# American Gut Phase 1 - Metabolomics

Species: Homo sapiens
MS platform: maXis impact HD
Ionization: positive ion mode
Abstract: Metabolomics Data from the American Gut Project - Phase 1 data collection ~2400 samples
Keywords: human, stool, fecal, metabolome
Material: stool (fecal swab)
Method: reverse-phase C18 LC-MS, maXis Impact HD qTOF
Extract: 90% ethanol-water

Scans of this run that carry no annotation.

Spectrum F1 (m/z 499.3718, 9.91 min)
LARGE (>20%):
87.043 / 133.023 / 496.571 / 499.371
SMALL (<20%):
80.950 / 82.945 / 111.031 / 117.087 / 137.006 / 158.964 / 161.914 / 171.017 / 175.135 / 203.128 / 223.113 / 248.951 / 261.170 / 274.801 / 339.137 / 405.162 / 412.324 / 438.497 / 457.269 / 457.329 / 458.357 / 497.242 / 497.367 / 497.577

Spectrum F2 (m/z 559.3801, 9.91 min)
LARGE (>20%):
519.264 / 559.382
SMALL (<20%):
87.043 / 88.045 / 124.087 / 125.081 / 128.045 / 139.075 / 141.085 / 147.041 / 201.085 / 321.147 / 351.101 / 391.991 / 415.227 / 457.271 / 461.768 / 499.378 / 513.376 / 513.463 / 515.320 / 520.268 / 541.386 / 556.376 / 556.440 / 557.063 / 557.517 / 557.631

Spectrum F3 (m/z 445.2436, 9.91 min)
LARGE (>20%):
445.244
SMALL (<20%):
149.022 / 151.152 / 161.097 / 165.089 / 191.114 / 217.988 / 245.144 / 251.114 / 342.192 / 365.036 / 399.230 / 442.333 / 443.302

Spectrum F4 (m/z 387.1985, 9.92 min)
LARGE (>20%):
385.261 / 387.199
SMALL (<20%):
90.968 / 114.063 / 183.138 / 218.918 / 220.112 / 222.106 / 283.151 / 285.141 / 318.314 / 340.348 / 341.191 / 344.196 / 368.387 / 371.158

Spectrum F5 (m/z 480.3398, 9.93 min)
LARGE (>20%):
85.099 / 89.058 / 98.983 / 124.940 / 151.110 / 155.084 / 185.145 / 199.023 / 208.096 / 216.927 / 226.948 / 227.203 / 254.986 / 268.168 / 276.955 / 310.191 / 311.131 / 343.220 / 415.119 / 415.271 / 419.249 / 436.192 / 456.694 / 462.433 / 463.134 / 465.376 / 477.306 / 478.534

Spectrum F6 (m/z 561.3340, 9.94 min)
LARGE (>20%):
558.449 / 559.378 / 559.516
SMALL (<20%):
96.919 / 310.318 / 313.125 / 313.211 / 393.157 / 412.280 / 429.372 / 438.152 / 457.278 / 459.270 / 462.724 / 469.306 / 479.316 / 479.373 / 514.456 / 515.282 / 515.320 / 516.321 / 518.992 / 519.535 / 521.254 / 541.011 / 558.367 / 558.538 / 559.648

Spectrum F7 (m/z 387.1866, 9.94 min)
LARGE (>20%):
176.150 / 242.170 / 325.192 / 332.252 / 341.199 / 385.256 / 385.288
SMALL (<20%):
80.946 / 82.937 / 159.997 / 168.952 / 216.988 / 285.237 / 319.734 / 339.347 / 342.206 / 343.938 / 385.221

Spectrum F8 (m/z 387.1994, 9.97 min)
LARGE (>20%):
387.197
SMALL (<20%):
151.076 / 190.901 / 219.064 / 253.066 / 341.201 / 368.402 / 379.929 / 385.254

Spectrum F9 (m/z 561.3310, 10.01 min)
LARGE (>20%):
558.451 / 559.378 / 561.324
SMALL (<20%):
87.041 / 125.069 / 126.088 / 165.090 / 195.038 / 200.950 / 201.053 / 242.284 / 249.095 / 281.272 / 282.271 / 298.983 / 310.313 / 329.856 / 372.226 / 399.244 / 458.289 / 479.320 / 495.292 / 506.294 / 515.319 / 517.333 / 519.251 / 520.262 / 559.516

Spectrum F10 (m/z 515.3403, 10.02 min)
LARGE (>20%):
101.072 / 140.065 / 140.975 / 180.157 / 256.260 / 275.809 / 347.023 / 430.079 / 451.034 / 456.819 / 472.298 / 473.273 / 475.030 / 479.316 / 500.043 / 512.488 / 512.769 / 513.304 / 513.347 / 513.376 / 513.417 / 513.539

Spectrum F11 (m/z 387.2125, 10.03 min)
LARGE (>20%):
165.131 / 222.979 / 283.146 / 341.188 / 385.263 / 385.291
SMALL (<20%):
80.947 / 82.946 / 164.995 / 191.064 / 244.977 / 250.943 / 350.375 / 385.151 / 385.378

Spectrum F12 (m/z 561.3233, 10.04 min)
LARGE (>20%):
558.454 / 559.379 / 559.525 / 561.328
SMALL (<20%):
87.042 / 158.958 / 165.091 / 177.076 / 187.069 / 192.964 / 209.114 / 281.252 / 305.236 / 309.336 / 310.314 / 413.368 / 446.397 / 457.294 / 469.306 / 515.324 / 519.224 / 519.257 / 521.276 / 554.386 / 558.365 / 559.018 / 559.281 / 559.452

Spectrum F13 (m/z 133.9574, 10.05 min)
LARGE (>20%):
123.963 / 133.960
SMALL (<20%):
124.965

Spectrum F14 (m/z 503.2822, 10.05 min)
LARGE (>20%):
501.332 / 503.284
SMALL (<20%):
87.040 / 184.893 / 210.987 / 252.879 / 262.247 / 293.008 / 325.806 / 336.956 / 337.239 / 385.269 / 437.193 / 444.296 / 457.288 / 458.279 / 500.313 / 500.415 / 501.162 / 501.382

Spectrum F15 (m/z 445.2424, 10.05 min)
LARGE (>20%):
443.336 / 445.238
SMALL (<20%):
223.164 / 239.153 / 247.057 / 279.088 / 342.199 / 358.945 / 361.267 / 385.168 / 399.242 / 400.237 / 443.219 / 443.304

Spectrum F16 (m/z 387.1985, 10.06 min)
LARGE (>20%):
385.295 / 387.200
SMALL (<20%):
80.947 / 296.141 / 326.143 / 327.201 / 341.191 / 342.190 / 382.886 / 385.151 / 385.253

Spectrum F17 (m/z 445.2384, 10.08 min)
LARGE (>20%):
443.339 / 445.240
SMALL (<20%):
121.097 / 149.092 / 177.087 / 280.042 / 282.977 / 309.276 / 339.092 / 339.664 / 341.189 / 342.197 / 370.193 / 399.229 / 400.239 / 430.854 / 442.277 / 443.296

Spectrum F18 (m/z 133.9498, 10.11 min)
LARGE (>20%):
123.962
SMALL (<20%):
87.099 / 125.875

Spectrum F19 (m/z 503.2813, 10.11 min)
LARGE (>20%):
503.280
SMALL (<20%):
156.139 / 183.089 / 205.195 / 221.119 / 262.947 / 263.162 / 265.709 / 288.956 / 369.224 / 457.281 / 461.229 / 468.849 / 500.052 / 500.383 / 501.309 / 501.366

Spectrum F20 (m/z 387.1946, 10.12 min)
LARGE (>20%):
385.258 / 387.199
SMALL (<20%):
139.149 / 193.154 / 212.981 / 213.069 / 282.180 / 283.156 / 319.006 / 319.152 / 330.335 / 339.348 / 341.193 / 367.193 / 385.227 / 385.297

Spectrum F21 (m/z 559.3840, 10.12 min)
LARGE (>20%):
515.322 / 559.385
SMALL (<20%):
87.050 / 90.973 / 132.984 / 135.078 / 136.115 / 158.963 / 165.091 / 177.082 / 226.948 / 246.147 / 258.933 / 299.069 / 319.181 / 409.071 / 414.308 / 457.277 / 476.964 / 513.459 / 513.952 / 514.419 / 516.314 / 519.267 / 521.256 / 556.354 / 557.364 / 557.458

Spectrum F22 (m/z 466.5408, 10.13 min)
LARGE (>20%):
466.535
SMALL (<20%):
87.923 / 114.889 / 133.083 / 162.994 / 171.116 / 231.090 / 242.285 / 248.976 / 260.953 / 267.150 / 314.657 / 321.207 / 323.248 / 349.190 / 369.157 / 407.014 / 410.962 / 419.155 / 423.332 / 447.838 / 464.161 / 464.457 / 464.518

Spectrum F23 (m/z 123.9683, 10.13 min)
LARGE (>20%):
82.936 / 95.888

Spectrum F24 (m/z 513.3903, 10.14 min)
LARGE (>20%):
424.427 / 510.399 / 510.439 / 513.383
SMALL (<20%):
111.114 / 147.034 / 162.992 / 172.164 / 201.811 / 281.292 / 301.208 / 304.980 / 315.104 / 319.315 / 327.207 / 412.277 / 415.973 / 466.387 / 469.299 / 469.346 / 472.920 / 510.262 / 510.592 / 511.388

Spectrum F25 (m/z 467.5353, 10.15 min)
LARGE (>20%):
467.538
SMALL (<20%):
152.142 / 215.259 / 242.283 / 270.319 / 322.914 / 325.136 / 331.160 / 377.184 / 419.255 / 420.278 / 421.354 / 422.351 / 426.358 / 450.490 / 452.358 / 464.423 / 465.282 / 465.540 / 465.850

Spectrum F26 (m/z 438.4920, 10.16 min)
LARGE (>20%):
87.041 / 98.983 / 242.283 / 354.978 / 379.203
SMALL (<20%):
100.988 / 153.091 / 228.004 / 235.955 / 237.049 / 292.103 / 305.150 / 312.179 / 319.185 / 335.309 / 368.991 / 373.140 / 373.298 / 396.973 / 399.007

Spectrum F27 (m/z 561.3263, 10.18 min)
LARGE (>20%):
558.451 / 559.383 / 559.457 / 559.520 / 561.326
SMALL (<20%):
124.035 / 175.132 / 189.079 / 223.245 / 246.116 / 246.148 / 282.280 / 299.143 / 309.328 / 310.319 / 327.334 / 336.978 / 415.400 / 459.293 / 478.946 / 495.265 / 499.434 / 506.995 / 515.305 / 521.259 / 525.543 / 558.531 / 559.259

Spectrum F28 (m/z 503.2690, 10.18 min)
LARGE (>20%):
93.071 / 159.965 / 166.001 / 226.951 / 243.928 / 336.990 / 365.128 / 399.239 / 434.856 / 438.201 / 439.505 / 455.321 / 457.281 / 458.273 / 459.289 / 460.998 / 465.003 / 501.348 / 501.394

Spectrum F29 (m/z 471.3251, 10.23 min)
LARGE (>20%):
468.537 / 471.331
SMALL (<20%):
80.946 / 85.103 / 100.079 / 115.964 / 122.104 / 177.104 / 223.122 / 226.962 / 236.970 / 239.099 / 341.263 / 415.113 / 468.417 / 469.313 / 469.430

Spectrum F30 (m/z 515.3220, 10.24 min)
LARGE (>20%):
137.006 / 141.151 / 165.084 / 242.919 / 321.273 / 348.230 / 349.183 / 381.247 / 411.275 / 453.262 / 457.282 / 473.146 / 479.336 / 497.457 / 511.949 / 512.501 / 513.003 / 513.341 / 513.515
